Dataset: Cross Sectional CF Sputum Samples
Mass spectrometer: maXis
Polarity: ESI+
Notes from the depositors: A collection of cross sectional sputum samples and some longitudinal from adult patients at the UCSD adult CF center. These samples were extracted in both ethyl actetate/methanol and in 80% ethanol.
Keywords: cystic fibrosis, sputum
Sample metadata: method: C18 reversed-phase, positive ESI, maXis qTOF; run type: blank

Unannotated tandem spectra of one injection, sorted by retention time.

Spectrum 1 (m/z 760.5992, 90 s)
> [140.0682, 100]
> [141.0793, 100]
> [184.0733, 999]
> [185.0735, 112]
> [186.0742, 88]
> [199.1405, 85]
> [206.9069, 88]
> [214.1348, 87]
> [263.0049, 96]
> [270.9726, 102]
> [273.1104, 111]
> [307.2924, 85]
> [351.0910, 108]
> [629.0619, 90]

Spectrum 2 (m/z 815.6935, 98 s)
> [99.0832, 116]
> [108.8941, 109]
> [110.0276, 162]
> [120.9628, 116]
> [123.0179, 126]
> [184.0732, 999]
> [209.0019, 235]
> [242.9371, 140]
> [247.1630, 144]
> [264.2631, 178]
> [274.0929, 107]
> [503.1929, 131]
> [514.3083, 109]
> [799.7162, 107]

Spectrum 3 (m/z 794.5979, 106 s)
> [86.1140, 142]
> [136.1202, 155]
> [155.1809, 145]
> [184.0717, 999]
> [185.0755, 287]
> [323.1559, 124]
> [438.8392, 155]
> [522.5878, 124]
> [605.5319, 142]
> [606.5502, 366]
> [607.5521, 326]
> [612.5381, 126]
> [735.5464, 167]
> [794.6052, 138]

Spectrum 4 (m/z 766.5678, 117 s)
> [103.8632, 78]
> [183.9563, 84]
> [184.0724, 999]
> [184.1211, 115]
> [185.0768, 229]
> [185.1067, 79]
> [233.0289, 79]
> [313.2664, 83]
> [339.2912, 70]
> [361.2767, 76]
> [440.1151, 70]
> [442.2363, 77]
> [563.5384, 77]
> [725.5449, 135]

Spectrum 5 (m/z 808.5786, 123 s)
> [146.9810, 122]
> [184.0717, 999]
> [185.0763, 129]
> [207.9948, 159]
> [337.2731, 125]
> [429.2723, 129]
> [605.5358, 131]
> [625.5175, 175]
> [627.5290, 138]
> [629.5354, 122]
> [751.5251, 198]
> [752.5638, 127]
> [806.5544, 152]
> [808.5781, 511]

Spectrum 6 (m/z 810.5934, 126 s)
> [135.1134, 55]
> [146.9804, 91]
> [184.0728, 999]
> [207.9964, 134]
> [209.9003, 53]
> [245.2202, 53]
> [299.1786, 55]
> [337.2714, 54]
> [605.5635, 83]
> [606.5471, 55]
> [625.5358, 64]
> [629.5373, 80]
> [749.5129, 76]
> [808.5870, 169]

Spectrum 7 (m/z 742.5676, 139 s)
> [146.9792, 65]
> [160.0401, 63]
> [163.1483, 59]
> [182.9011, 79]
> [184.0725, 999]
> [186.0791, 62]
> [217.0950, 59]
> [219.1413, 59]
> [233.0148, 123]
> [298.3129, 73]
> [306.2796, 77]
> [309.2928, 59]
> [333.1531, 65]
> [438.2782, 73]

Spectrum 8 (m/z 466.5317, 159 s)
> [95.0918, 128]
> [135.0071, 90]
> [136.0091, 113]
> [174.1286, 102]
> [184.8874, 158]
> [191.1789, 119]
> [225.0931, 121]
> [241.1748, 119]
> [280.1263, 94]
> [285.1528, 92]
> [298.9859, 130]
> [304.7990, 96]
> [334.2094, 113]
> [466.5318, 999]

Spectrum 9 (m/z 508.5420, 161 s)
> [80.9496, 213]
> [146.9113, 235]
> [161.0219, 203]
> [176.0638, 213]
> [177.0654, 206]
> [184.8857, 512]
> [200.8663, 220]
> [204.9155, 252]
> [282.3227, 242]
> [284.2897, 370]
> [351.1128, 203]
> [466.5181, 217]
> [506.3037, 210]
> [508.5447, 999]

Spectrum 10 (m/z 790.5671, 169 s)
> [146.9774, 53]
> [181.9716, 42]
> [184.0721, 999]
> [185.0775, 91]
> [186.9936, 46]
> [224.9765, 44]
> [264.8455, 40]
> [303.9869, 40]
> [336.9767, 41]
> [396.1545, 43]
> [603.5251, 52]
> [605.5402, 115]
> [731.5018, 123]
> [788.6179, 88]

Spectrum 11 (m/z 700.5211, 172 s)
> [86.0976, 121]
> [135.1093, 129]
> [147.1142, 161]
> [164.0383, 127]
> [174.1183, 127]
> [177.1163, 135]
> [184.0728, 999]
> [206.8958, 147]
> [218.9208, 143]
> [337.2732, 454]
> [362.9382, 125]
> [405.9009, 127]
> [436.9019, 137]
> [447.2970, 121]

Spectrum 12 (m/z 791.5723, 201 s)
> [82.0746, 127]
> [83.0881, 131]
> [99.0776, 149]
> [113.1462, 129]
> [184.0713, 999]
> [192.0320, 123]
> [302.9900, 125]
> [390.8080, 170]
> [450.3539, 136]
> [471.3300, 127]
> [587.5496, 123]
> [589.5269, 125]
> [607.5063, 161]
> [732.5125, 144]

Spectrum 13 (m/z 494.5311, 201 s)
> [96.9736, 112]
> [114.0870, 132]
> [134.0180, 120]
> [142.9010, 120]
> [162.0506, 114]
> [175.0295, 121]
> [184.8888, 259]
> [215.0435, 109]
> [243.8558, 145]
> [245.2796, 107]
> [251.0480, 120]
> [256.2545, 180]
> [270.2811, 191]
> [494.5340, 999]

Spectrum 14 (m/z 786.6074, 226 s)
> [82.9494, 223]
> [87.0538, 143]
> [89.0585, 152]
> [133.9859, 149]
> [147.0154, 152]
> [184.0727, 999]
> [185.0800, 143]
> [226.9483, 212]
> [231.1372, 145]
> [273.9558, 138]
> [287.0110, 136]
> [312.2506, 158]
> [459.0486, 136]
> [731.6096, 147]

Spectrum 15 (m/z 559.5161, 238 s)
> [80.9485, 87]
> [147.0129, 148]
> [161.9646, 87]
> [199.0004, 89]
> [208.8885, 85]
> [217.0979, 104]
> [218.9209, 131]
> [226.9491, 283]
> [305.9421, 92]
> [321.9711, 92]
> [363.1765, 85]
> [450.9915, 127]
> [455.1806, 101]
> [559.5150, 999]
